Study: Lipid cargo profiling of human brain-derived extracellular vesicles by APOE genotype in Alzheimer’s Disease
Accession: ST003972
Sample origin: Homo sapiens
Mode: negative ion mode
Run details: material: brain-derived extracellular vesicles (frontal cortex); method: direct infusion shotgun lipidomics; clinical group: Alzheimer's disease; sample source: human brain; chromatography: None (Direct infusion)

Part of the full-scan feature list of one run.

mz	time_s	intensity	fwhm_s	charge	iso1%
725.998	223	9.1e4	6	-	-
802.563	223	8.7e4	17	-	-
753.959	223	8.1e4	10	-	-
861.552	223	8.1e4	14	-	-
677.406	223	7.9e4	16	-	-
582.285	223	7.5e4	3	-	-
653.303	223	7.0e4	12	-	-
663.338	223	6.7e4	18	-	-
605.384	223	6.7e4	9	-	-
600.881	223	6.5e4	14	-	-
891.932	223	6.3e4	8	-	-
774.531	223	6.2e4	4	-	-
711.957	223	6.0e4	8	-	-
727.512	223	5.8e4	5	-	-
822.531	223	5.6e4	13	-	-
599.428	223	5.5e4	4	-	-
774.966	223	5.5e4	5	-	-
567.447	223	5.5e4	18	-	-
565.369	223	5.4e4	7	-	-
563.337	223	5.2e4	7	-	-
837.587	223	5.2e4	3	-	-
631.510	223	5.2e4	8	-	-
910.943	223	5.1e4	4	-	-
653.287	223	4.6e4	4	-	-
787.588	223	4.5e4	5	-	-
672.883	223	4.4e4	7	-	-
958.773	223	1.2e5	15	-	-
591.955	223	1.2e5	3	-	-
909.553	223	1.1e5	10	-	-
826.519	223	1.1e5	13	-	-
552.961	223	1.1e5	4	-	-
779.160	223	9.1e4	3	-	-
776.439	223	8.8e4	11	-	-
737.998	223	8.6e4	4	-	-
843.438	223	8.3e4	14	-	-
593.311	223	7.5e4	12	-	-
718.514	223	5.9e4	18	-	-
841.935	223	5.7e4	8	-	-
933.657	223	5.3e4	16	-	-
676.968	223	4.4e4	6	-	-
